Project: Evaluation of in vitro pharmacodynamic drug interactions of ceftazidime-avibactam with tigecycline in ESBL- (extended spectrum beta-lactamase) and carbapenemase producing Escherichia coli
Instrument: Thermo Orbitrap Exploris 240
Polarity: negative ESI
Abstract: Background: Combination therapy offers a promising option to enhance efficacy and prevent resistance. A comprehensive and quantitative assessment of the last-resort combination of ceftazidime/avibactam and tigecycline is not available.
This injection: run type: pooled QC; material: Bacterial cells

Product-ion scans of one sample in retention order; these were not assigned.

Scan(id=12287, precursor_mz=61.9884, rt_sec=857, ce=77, data=[(45.9935,621),(61.9885,9999)])

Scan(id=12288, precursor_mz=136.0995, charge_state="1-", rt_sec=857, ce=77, data=[(91.0505,395),(96.9791,273),(104.0425,267),(136.0996,9999)])

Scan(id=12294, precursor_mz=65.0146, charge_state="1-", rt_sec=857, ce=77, data=[(40.5246,483),(65.0146,9999)])

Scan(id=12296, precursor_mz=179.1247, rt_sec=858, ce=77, data=[(42.0180,497),(136.0996,9999),(162.0983,296),(179.1248,814)])

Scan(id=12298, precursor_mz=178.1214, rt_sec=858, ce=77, data=[(42.0180,528),(53.0182,330),(106.9405,344),(109.9039,360),(135.0963,9999),(136.0994,2827),(178.1218,775)])

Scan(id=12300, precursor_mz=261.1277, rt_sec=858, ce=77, data=[(83.1120,660),(85.9101,641),(120.0866,584),(136.0996,9999),(162.0974,692),(179.1248,3051)])

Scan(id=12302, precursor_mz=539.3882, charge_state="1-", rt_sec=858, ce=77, data=[(73.9461,2106),(136.0994,9384),(158.8405,1789),(179.1248,9999),(187.9253,2008)])

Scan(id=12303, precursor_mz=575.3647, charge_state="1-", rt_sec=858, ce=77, data=[(62.3651,3308),(92.2999,2795),(155.4500,3093),(179.1248,9999),(194.3569,3283),(303.7172,3176)])

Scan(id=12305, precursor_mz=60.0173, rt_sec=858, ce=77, data=[(60.0173,9999)])

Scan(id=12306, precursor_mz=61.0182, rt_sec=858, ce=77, data=[(42.9676,56),(54.9579,52),(61.0182,9999)])

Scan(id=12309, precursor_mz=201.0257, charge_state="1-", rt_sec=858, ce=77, data=[(47.2098,558),(50.2601,617),(56.6774,757),(57.7977,688),(59.0139,9999),(123.2565,538),(138.2031,580)])

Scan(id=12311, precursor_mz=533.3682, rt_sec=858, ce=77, data=[(102.8272,4345),(171.9324,4111),(179.1258,9999)])

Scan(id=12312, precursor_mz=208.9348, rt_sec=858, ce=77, data=[(51.8117,9037),(98.6678,9999),(133.3831,7944),(154.1211,9301),(165.1421,8290)])

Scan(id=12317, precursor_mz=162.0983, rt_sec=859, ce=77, data=[(42.0180,9999),(56.5530,1979),(58.3257,2178),(64.4402,2086),(87.2790,1949),(108.5502,1732),(119.0732,2546),(151.2010,1849),(151.9404,2024)])

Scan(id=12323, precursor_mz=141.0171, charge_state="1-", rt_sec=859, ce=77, data=[(59.0139,9999)])

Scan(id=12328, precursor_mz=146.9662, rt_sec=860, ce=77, data=[(45.9935,318),(61.9885,9999),(84.0958,255),(91.1258,268)])

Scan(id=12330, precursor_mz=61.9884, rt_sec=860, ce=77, data=[(45.9935,701),(61.9885,9999)])

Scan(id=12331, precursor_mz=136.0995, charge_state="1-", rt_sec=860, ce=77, data=[(41.9885,370),(69.8034,382),(92.4073,325),(98.1719,312),(136.0995,9999)])

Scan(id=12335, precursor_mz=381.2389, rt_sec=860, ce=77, data=[(59.0692,800),(99.1244,746),(136.0997,9999),(179.1243,4599)])

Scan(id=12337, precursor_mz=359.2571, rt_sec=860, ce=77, data=[(53.3134,4724),(136.1002,9999),(149.2779,4575),(160.7480,4912),(260.8794,4663)])

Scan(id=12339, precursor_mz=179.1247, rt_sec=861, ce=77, data=[(42.0180,406),(136.0996,9999),(162.0982,362),(179.1247,810)])

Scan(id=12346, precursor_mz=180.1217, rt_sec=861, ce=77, data=[(55.8794,3708),(74.3542,3698),(106.1630,3569),(106.4774,3086),(136.1003,6074),(137.0970,9999)])

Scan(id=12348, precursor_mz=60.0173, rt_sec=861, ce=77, data=[(60.0173,9999)])

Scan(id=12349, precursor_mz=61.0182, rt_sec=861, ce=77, data=[(61.0182,9999)])

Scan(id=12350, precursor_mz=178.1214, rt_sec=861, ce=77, data=[(40.9716,566),(47.0741,598),(55.0663,592),(56.0269,608),(135.0964,9999),(136.1001,3100)])

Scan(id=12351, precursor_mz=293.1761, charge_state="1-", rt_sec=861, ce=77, data=[(99.9230,738),(220.1471,4641),(221.1553,9999),(236.1055,4523)])

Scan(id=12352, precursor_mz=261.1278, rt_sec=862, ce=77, data=[(53.2377,768),(69.3037,554),(97.5336,756),(113.4139,712),(136.0996,9999),(152.0775,598),(179.1250,3034),(222.3050,586)])

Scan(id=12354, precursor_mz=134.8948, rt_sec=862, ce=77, data=[(43.9597,469),(99.9259,1225),(134.8949,9999)])

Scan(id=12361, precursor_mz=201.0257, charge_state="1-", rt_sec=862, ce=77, data=[(48.5563,483),(54.7709,532),(59.0139,9999),(85.7577,549),(103.1886,526),(113.7599,508),(157.0367,807),(194.2799,552)])

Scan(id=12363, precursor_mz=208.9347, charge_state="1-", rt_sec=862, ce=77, data=[(48.5171,9096),(49.0235,7900),(78.6829,8110),(86.9063,8647),(189.4247,9999)])

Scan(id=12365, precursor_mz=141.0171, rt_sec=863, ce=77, data=[(59.0139,9999)])

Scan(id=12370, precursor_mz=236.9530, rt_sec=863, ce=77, data=[(99.9264,3027),(116.9288,9999),(131.9360,1526),(136.0995,4306),(160.1073,1357),(167.9242,1326)])

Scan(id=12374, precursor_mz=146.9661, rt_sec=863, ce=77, data=[(45.9937,511),(61.9885,9999),(109.7952,222)])

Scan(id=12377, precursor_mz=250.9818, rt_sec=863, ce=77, data=[(88.4762,8095),(91.2405,8349),(128.4534,9999)])

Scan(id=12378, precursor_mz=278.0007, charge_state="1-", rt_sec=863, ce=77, data=[(59.9520,8832),(74.3809,9618),(93.6217,9999),(112.5258,9525),(224.9740,8778)])

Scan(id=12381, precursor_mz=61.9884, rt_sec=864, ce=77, data=[(45.9935,627),(61.9885,9999)])

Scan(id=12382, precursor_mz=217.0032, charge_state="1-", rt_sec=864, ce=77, data=[(59.0139,9999),(158.1556,498),(174.9929,3374),(217.0041,900)])

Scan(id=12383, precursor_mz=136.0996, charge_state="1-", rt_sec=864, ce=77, data=[(58.0156,478),(95.2446,505),(112.6555,519),(136.0996,9999)])

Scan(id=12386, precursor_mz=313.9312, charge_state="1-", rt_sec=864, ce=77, data=[(61.9884,9999),(120.0632,1854),(210.8198,1919),(222.2249,1872)])

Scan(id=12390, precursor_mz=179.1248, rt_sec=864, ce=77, data=[(42.0179,463),(136.0996,9999),(162.0986,346),(179.1247,785)])
